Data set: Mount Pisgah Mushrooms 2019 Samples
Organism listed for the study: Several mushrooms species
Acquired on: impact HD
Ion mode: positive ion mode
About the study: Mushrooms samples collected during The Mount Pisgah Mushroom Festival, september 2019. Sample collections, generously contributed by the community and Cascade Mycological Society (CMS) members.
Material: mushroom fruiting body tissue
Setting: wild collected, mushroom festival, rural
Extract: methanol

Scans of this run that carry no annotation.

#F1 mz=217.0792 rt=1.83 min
```
(115.0259 6)
(117.0157 4)
(118.0379 26)
(144.0564 17)
(145.0535 18)
(154.0408 4)
(169.0544 100)
(170.0595 18)
(171.0631 5)
```

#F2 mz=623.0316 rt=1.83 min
```
(331.9431 11)
(351.9490 8)
(393.9622 19)
(413.9692 11)
(415.9649 11)
(455.9831 14)
(475.9888 18)
(477.9847 32)
(478.9825 4)
(540.0031 91)
(541.0085 8)
(558.0151 26)
(559.0123 5)
(623.0314 100)
```

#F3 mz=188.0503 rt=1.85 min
```
(115.0270 90)
(116.0244 23)
(118.0371 4)
(140.0247 28)
(141.0305 6)
(142.0410 74)
(143.0454 13)
(170.0382 100)
(171.0401 9)
```

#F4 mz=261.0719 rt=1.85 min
```
(115.0275 4)
(142.0406 21)
(145.0521 5)
(170.0383 100)
(171.0416 10)
(188.0503 24)
```

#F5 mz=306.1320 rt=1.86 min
```
(118.0393 5)
(130.0403 6)
(144.0569 10)
(146.0361 37)
(159.0691 12)
(170.0388 6)
(188.0499 100)
(189.0545 10)
(205.0788 7)
```

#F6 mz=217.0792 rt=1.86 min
```
(115.0267 7)
(118.0380 22)
(144.0569 11)
(145.0535 15)
(169.0540 100)
(170.0577 15)
```

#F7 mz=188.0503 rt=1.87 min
```
(115.0269 100)
(116.0241 23)
(140.0243 23)
(141.0315 7)
(142.0409 77)
(143.0450 9)
(170.0381 91)
(171.0410 10)
```

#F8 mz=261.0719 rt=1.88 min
```
(142.0406 23)
(145.0524 6)
(170.0382 100)
(171.0412 9)
(188.0501 26)
```

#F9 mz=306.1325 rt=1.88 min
```
(118.0384 4)
(130.0400 8)
(132.0563 5)
(144.0572 13)
(146.0359 48)
(159.0693 10)
(170.0377 6)
(188.0507 100)
(189.0541 9)
(205.0777 8)
```

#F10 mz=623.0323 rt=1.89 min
```
(289.9300 5)
(331.9420 9)
(351.9514 6)
(393.9624 18)
(413.9696 11)
(415.9658 10)
(455.9804 13)
(457.9757 4)
(475.9897 18)
(477.9853 27)
(478.9743 4)
(540.0043 79)
(541.0046 8)
(558.0148 28)
(623.0321 100)
```

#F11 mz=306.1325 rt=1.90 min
```
(118.0387 5)
(130.0401 8)
(132.0541 5)
(144.0563 17)
(146.0361 37)
(147.0397 4)
(159.0690 15)
(170.0368 6)
(188.0502 100)
(189.0531 9)
(205.0781 8)
```

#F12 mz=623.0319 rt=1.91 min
```
(331.9411 7)
(351.9496 7)
(353.9474 4)
(373.9540 4)
(393.9627 15)
(413.9696 7)
(415.9660 11)
(455.9817 13)
(457.9788 5)
(475.9900 15)
(477.9845 28)
(478.9835 4)
(540.0036 74)
(541.0065 7)
(558.0162 23)
(623.0320 100)
```

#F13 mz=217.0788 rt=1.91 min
```
(84.9251 5)
(91.0256 7)
(107.0196 5)
(115.0280 8)
(118.0377 26)
(142.0392 13)
(144.0562 15)
(145.0516 9)
(155.0403 5)
(168.0466 11)
(169.0539 100)
(170.0551 11)
```

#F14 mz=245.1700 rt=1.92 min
```
(69.0371 11)
(84.9977 43)
(86.0660 100)
(87.0693 5)
(132.0757 5)
```

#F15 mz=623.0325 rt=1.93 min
```
(289.9295 5)
(331.9435 10)
(351.9493 7)
(393.9622 17)
(413.9712 9)
(415.9653 12)
(455.9815 16)
(457.9803 4)
(475.9905 17)
(477.9848 33)
(540.0036 78)
(541.0082 10)
(558.0139 25)
(623.0323 100)
```

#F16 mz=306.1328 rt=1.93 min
```
(70.0343 5)
(74.0268 16)
(86.0670 16)
(103.0041 9)
(105.0002 5)
(116.0071 5)
(122.0479 5)
(130.0403 14)
(142.0423 6)
(144.0563 17)
(146.0361 64)
(157.0222 16)
(159.0674 14)
(160.0707 5)
(162.0302 6)
(170.0381 13)
(173.1062 6)
(174.0479 10)
(188.0497 100)
(189.0535 19)
(205.0788 6)
(286.1108 5)
```

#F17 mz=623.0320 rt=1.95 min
```
(125.9662 4)
(289.9281 6)
(331.9450 10)
(351.9504 9)
(353.9436 6)
(393.9614 24)
(395.9552 5)
(413.9704 15)
(415.9637 10)
(455.9832 20)
(457.9785 7)
(475.9901 23)
(477.9849 38)
(478.9753 4)
(540.0030 92)
(541.0065 11)
(558.0139 28)
(623.0316 100)
```

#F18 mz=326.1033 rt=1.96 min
```
(86.0679 7)
(98.0285 13)
(110.0440 8)
(115.0581 6)
(130.0635 4)
(131.0607 4)
(147.0675 4)
(196.0319 8)
(224.0715 5)
(227.1203 5)
(229.1359 9)
(249.1030 4)
(267.1165 92)
(268.1188 6)
(286.1229 4)
(326.1029 100)
```

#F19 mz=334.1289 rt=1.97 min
```
(84.0135 12)
(102.0257 5)
(130.0390 24)
(132.0556 14)
(144.0560 6)
(146.0367 32)
(147.0381 5)
(153.0428 5)
(159.0685 14)
(170.0380 11)
(187.0675 6)
(188.0502 100)
(189.0522 7)
(205.0771 13)
(225.0841 9)
(253.0790 5)
(270.1084 18)
(271.1085 5)
```

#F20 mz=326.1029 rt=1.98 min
```
(98.0312 16)
(115.0596 5)
(224.0704 6)
(227.1240 6)
(249.1044 4)
(267.1165 100)
(268.1196 10)
(308.0931 4)
(326.1022 90)
```

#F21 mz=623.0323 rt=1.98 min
```
(289.9278 5)
(331.9424 7)
(351.9489 7)
(393.9625 12)
(413.9681 9)
(415.9637 10)
(455.9825 18)
(475.9891 15)
(477.9854 29)
(540.0034 80)
(541.0049 7)
(558.0138 27)
(623.0312 100)
```

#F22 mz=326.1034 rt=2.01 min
```
(98.0309 17)
(115.0584 5)
(182.0589 4)
(196.0309 10)
(227.1208 8)
(249.1044 6)
(267.1174 100)
(268.1198 7)
(280.1490 7)
(326.1031 69)
```

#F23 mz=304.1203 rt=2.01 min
```
(86.0300 13)
(86.0660 7)
(103.0042 83)
(113.0308 7)
(115.0047 9)
(124.0483 9)
(127.0074 5)
(129.0789 4)
(141.0406 13)
(142.0629 8)
(145.0190 9)
(157.0206 48)
(166.0645 6)
(174.0475 100)
(175.0507 8)
(184.0347 6)
(184.0747 9)
(188.0502 5)
(202.0895 11)
(286.1101 16)
```

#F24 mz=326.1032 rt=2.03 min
```
(98.0306 18)
(115.0584 6)
(196.0320 6)
(227.1210 10)
(249.1049 6)
(267.1169 100)
(268.1219 9)
(280.1513 10)
(326.1022 86)
```

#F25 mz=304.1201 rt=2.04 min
```
(84.0488 4)
(86.0299 17)
(98.0319 4)
(103.0038 89)
(113.0335 7)
(115.0046 5)
(124.0499 5)
(128.9867 5)
(141.0432 6)
(142.0629 8)
(145.0188 10)
(157.0198 52)
(166.0629 5)
(174.0481 100)
(175.0480 6)
(184.0325 5)
(184.0765 6)
(286.1069 14)
```

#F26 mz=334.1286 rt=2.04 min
```
(84.0147 12)
(86.0661 5)
(120.0550 4)
(130.0399 29)
(132.0558 20)
(140.0099 8)
(144.0564 9)
(146.0361 35)
(158.0246 8)
(159.0683 26)
(170.0384 8)
(175.0659 7)
(187.0633 4)
(188.0501 100)
(189.0536 13)
(205.0757 8)
(225.0842 5)
(270.1075 14)
```

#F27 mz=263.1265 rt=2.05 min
```
(91.0248 11)
(103.0258 11)
(104.0247 17)
(116.0429 16)
(120.0542 100)
(121.0596 8)
(130.0378 7)
(132.0754 6)
(141.0783 7)
(142.0408 9)
(145.0525 8)
(158.0396 5)
(170.0393 54)
(171.0426 11)
(175.0664 6)
(188.0522 13)
(203.0584 6)
(204.0620 4)
(215.1181 8)
```

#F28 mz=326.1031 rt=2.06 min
```
(98.0319 16)
(115.0595 8)
(137.0417 4)
(196.0326 6)
(227.1239 8)
(249.1063 4)
(267.1165 100)
(268.1204 6)
(280.1522 12)
(326.1032 73)
```

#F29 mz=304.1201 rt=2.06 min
```
(86.0297 22)
(86.0674 7)
(98.0287 6)
(103.0040 100)
(110.0440 5)
(113.0313 10)
(115.0055 6)
(115.0586 6)
(124.0500 11)
(127.0071 7)
(128.9869 6)
(131.0446 7)
(141.0428 12)
(144.0786 9)
(145.0185 15)
(157.0192 47)
(174.0481 94)
(176.0474 5)
(184.0334 11)
(184.0751 8)
(188.0510 5)
(286.1072 21)
```

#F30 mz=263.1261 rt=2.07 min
```
(70.0323 5)
(86.0670 5)
(91.0243 5)
(103.0266 10)
(104.0267 7)
(116.0438 28)
(120.0544 100)
(121.0572 5)
(141.0791 5)
(142.0396 7)
(170.0377 21)
(171.0418 5)
(188.0501 10)
```

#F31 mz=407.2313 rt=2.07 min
```
(86.0659 11)
(96.0159 7)
(128.0813 7)
(164.0851 46)
(168.0780 8)
(170.0950 7)
(194.0978 9)
(196.1135 27)
(210.0931 11)
(212.1091 31)
(230.1208 100)
(231.1246 16)
(245.1687 9)
(248.1326 4)
(258.1177 8)
(277.1765 7)
(323.1844 69)
(324.1884 15)
(353.1969 19)
(371.2076 36)
(372.2103 7)
(389.2159 7)
```

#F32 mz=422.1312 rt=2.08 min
```
(84.0130 6)
(110.0427 7)
(120.0528 7)
(124.9956 5)
(126.0278 14)
(127.0068 100)
(128.0087 11)
(173.1064 6)
(175.0173 9)
(201.0273 6)
(215.0450 16)
(216.0524 5)
(243.0423 6)
(260.0480 6)
(261.0540 6)
(273.0533 5)
(319.0624 81)
(320.0656 17)
(321.0593 6)
(335.0601 12)
(378.1385 48)
(379.1423 10)
```

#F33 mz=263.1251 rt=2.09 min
```
(70.0329 8)
(103.0259 14)
(116.0438 20)
(120.0540 100)
(121.0571 6)
(170.0385 11)
```

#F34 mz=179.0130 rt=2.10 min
```
(91.0235 5)
(103.0261 12)
(118.9860 100)
(120.0539 13)
(121.0017 20)
(135.0192 5)
(135.9903 66)
(149.0114 6)
(160.0193 5)
(163.9856 5)
(179.0135 41)
```

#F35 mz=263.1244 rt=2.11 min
```
(70.0330 7)
(72.0480 6)
(103.0256 12)
(116.0440 20)
(120.0540 100)
(121.0573 7)
(170.0375 6)
```

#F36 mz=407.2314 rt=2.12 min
```
(86.0654 16)
(120.0533 14)
(127.0605 14)
(128.0799 8)
(155.0594 13)
(159.0686 7)
(164.0855 49)
(194.0971 15)
(196.1137 16)
(210.0934 15)
(212.1086 40)
(230.1219 94)
(231.1243 15)
(245.1684 7)
(277.1778 9)
(323.1847 100)
(324.1880 19)
(325.1977 8)
(353.1956 14)
(371.2072 32)
(372.2123 7)
(389.2223 7)
```

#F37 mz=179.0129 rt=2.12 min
```
(65.0074 6)
(90.9878 6)
(91.0258 9)
(102.9904 5)
(105.0040 7)
(118.9864 100)
(119.9894 5)
(120.0499 6)
(121.0025 8)
(135.9902 49)
(136.9942 8)
(149.0127 5)
(176.9572 5)
(179.0124 44)
```

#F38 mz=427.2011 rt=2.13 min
```
(72.0487 7)
(150.0668 64)
(151.0721 8)
(154.0629 8)
(156.0475 7)
(164.0487 7)
(166.0647 14)
(180.0808 17)
(182.0965 20)
(198.0933 34)
(202.0648 8)
(216.1053 97)
(217.1086 16)
(244.0834 15)
(265.1378 14)
(292.1042 12)
(297.1480 14)
(343.1544 100)
(344.1577 19)
(373.1657 27)
(374.1727 7)
(391.1771 28)
```

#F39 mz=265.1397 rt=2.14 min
```
(72.0484 28)
(103.0253 10)
(116.0431 13)
(120.0543 100)
(121.0579 9)
(166.0640 10)
```

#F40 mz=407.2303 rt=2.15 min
```
(86.0666 22)
(96.0155 12)
(120.0533 11)
(127.0607 9)
(155.0584 9)
(164.0847 52)
(165.0858 7)
(194.0978 13)
(196.1132 21)
(210.0954 13)
(212.1105 36)
(213.1137 7)
(230.1210 86)
(231.1253 17)
(245.1694 11)
(277.1766 11)
(323.1846 100)
(324.1888 24)
(325.1968 8)
(353.1945 19)
(371.2077 23)
(372.2119 9)
```

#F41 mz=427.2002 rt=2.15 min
```
(84.0495 8)
(148.0272 8)
(150.0680 73)
(151.0699 7)
(166.0643 16)
(174.0647 8)
(180.0813 13)
(182.0961 16)
(198.0931 39)
(199.0962 7)
(202.0646 9)
(216.1050 87)
(217.1095 12)
(244.0814 24)
(265.1404 7)
(292.1020 13)
(297.1464 12)
(343.1543 100)
(344.1579 19)
(373.1644 18)
(391.1807 30)
(409.1869 9)
```

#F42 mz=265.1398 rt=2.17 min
```
(72.0485 41)
(103.0255 9)
(116.0437 9)
(120.0540 100)
(121.0576 8)
(166.0638 12)
```

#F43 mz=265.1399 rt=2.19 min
```
(70.0327 4)
(72.0484 25)
(103.0263 10)
(116.0437 13)
(120.0543 100)
(121.0576 8)
(166.0642 8)
```

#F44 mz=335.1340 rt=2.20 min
```
(86.0658 56)
(110.0436 17)
(112.0119 26)
(120.0542 98)
(121.9989 14)
(129.0767 9)
(130.0244 31)
(132.0768 39)
(140.0101 72)
(141.0142 8)
(142.0391 6)
(155.0934 20)
(157.0409 12)
(158.0220 100)
(168.0047 9)
(176.0341 32)
(186.0182 14)
(189.1020 7)
(201.1008 7)
(219.1328 8)
(225.1071 8)
(333.1010 8)
```

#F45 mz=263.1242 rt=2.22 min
```
(70.0324 6)
(72.0483 5)
(84.9977 8)
(103.0260 14)
(116.0439 24)
(120.0541 100)
(121.0573 7)
```

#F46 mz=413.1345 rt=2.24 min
```
(120.0396 5)
(136.0367 100)
(137.0399 7)
(162.0186 71)
(163.0207 6)
(281.0854 32)
(282.0879 4)
```

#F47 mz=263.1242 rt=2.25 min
```
(70.0328 5)
(84.9980 11)
(103.0259 12)
(116.0433 22)
(120.0542 100)
(121.0581 7)
```

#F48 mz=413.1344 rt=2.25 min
```
(120.0390 4)
(136.0367 100)
(137.0387 11)
(162.0186 75)
(163.0209 5)
(281.0860 27)
```

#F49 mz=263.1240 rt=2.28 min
```
(70.0326 6)
(84.9978 5)
(103.0257 11)
(116.0436 23)
(120.0542 100)
(121.0575 7)
```

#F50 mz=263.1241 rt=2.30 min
```
(70.0323 7)
(103.0259 12)
(116.0437 25)
(120.0542 100)
(121.0576 7)
```

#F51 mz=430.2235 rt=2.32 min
```
(70.0321 19)
(86.0660 100)
(116.0432 35)
(129.0769 25)
(136.0497 16)
(143.0933 79)
(155.0598 17)
(157.1117 37)
(171.0916 31)
(175.0965 21)
(183.0929 16)
(183.1281 18)
(185.0762 18)
(185.1068 27)
(186.1025 18)
(197.1095 18)
(202.0621 38)
(213.1042 21)
(215.1201 28)
(217.0989 27)
(243.1177 34)
(272.1203 25)
```

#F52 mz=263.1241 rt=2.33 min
```
(70.0324 6)
(103.0259 13)
(116.0437 24)
(120.0542 100)
(121.0578 7)
```

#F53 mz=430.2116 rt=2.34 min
```
(86.0659 45)
(116.0434 13)
(129.0759 14)
(143.0936 100)
(144.0973 7)
(171.0911 21)
(175.0972 19)
(183.1292 9)
(185.0345 8)
(187.0539 7)
(197.1083 10)
(202.0625 11)
(203.0477 9)
(214.1006 7)
(215.1210 7)
(229.0997 7)
(231.0449 17)
(243.1172 9)
(272.1201 17)
(289.1466 8)
(302.0865 17)
(388.2213 11)
```

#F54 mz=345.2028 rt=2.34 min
```
(72.0482 22)
(84.0500 7)
(86.0660 30)
(97.9949 7)
(116.0441 17)
(124.0498 8)
(127.0609 57)
(130.0607 8)
(132.0759 19)
(141.0777 70)
(152.0473 22)
(154.0266 16)
(156.0787 13)
(169.0743 44)
(170.0778 7)
(172.0378 11)
(185.0777 11)
(186.1033 100)
(187.1068 8)
(200.1203 8)
(201.1056 33)
(311.1461 8)
```

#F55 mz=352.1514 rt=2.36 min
```
(86.0656 5)
(116.0442 4)
(120.0536 5)
(136.0367 100)
(137.0389 6)
(185.0638 7)
(202.0892 20)
(220.1007 76)
(221.1049 9)
(265.0988 8)
(350.1583 5)
```

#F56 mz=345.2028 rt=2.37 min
```
(70.0327 24)
(72.0484 18)
(84.0490 21)
(86.0655 100)
(87.0243 16)
(110.0438 18)
(116.0434 54)
(120.0529 50)
(127.0602 26)
(128.0457 22)
(129.0759 19)
(141.0784 30)
(142.0615 28)
(152.0458 24)
(169.0727 19)
(172.0376 27)
(185.0768 18)
(186.1029 33)
(187.0872 47)
(188.0712 45)
(198.0565 20)
(201.1018 22)
```

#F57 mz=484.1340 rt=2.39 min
```
(86.0657 18)
(103.0257 11)
(115.9894 40)
(128.0368 10)
(130.0242 12)
(143.0171 13)
(143.9874 32)
(159.0213 23)
(161.0191 15)
(161.9993 100)
(162.9992 13)
(173.9928 11)
(177.0125 12)
(188.0504 8)
(189.0172 15)
(217.0144 8)
(234.0422 12)
(245.1693 8)
(252.0534 11)
(274.0379 8)
(355.0856 17)
(409.0996 10)
```

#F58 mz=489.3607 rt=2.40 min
```
(70.0318 20)
(86.0664 100)
(110.0419 18)
(116.0442 39)
(120.0530 40)
(129.0766 49)
(133.0376 32)
(136.0520 41)
(138.0306 17)
(143.0914 17)
(155.0569 21)
(169.1099 17)
(170.0364 22)
(171.0905 20)
(173.1074 18)
(185.0765 43)
(201.1060 17)
(215.1213 45)
(229.1026 17)
(245.1692 58)
(263.1227 29)
(407.1520 22)
```

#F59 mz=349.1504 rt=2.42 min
```
(70.0338 9)
(74.0288 8)
(86.0658 26)
(110.0427 17)
(120.0536 11)
(126.0291 12)
(132.0780 11)
(136.0145 28)
(136.0494 8)
(144.0418 19)
(154.0261 100)
(155.0311 7)
(157.0734 8)
(172.0391 74)
(175.0527 16)
(185.0764 8)
(190.0506 11)
(200.0361 11)
(201.0817 24)
(218.1104 92)
(219.1147 13)
(248.1591 7)
```

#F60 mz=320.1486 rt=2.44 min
```
(70.0323 52)
(84.0493 5)
(86.0659 5)
(110.0435 6)
(120.0547 13)
(127.0607 100)
(128.0458 5)
(128.0640 6)
(155.0574 23)
(166.0641 4)
(178.1107 5)
(263.1235 37)
```
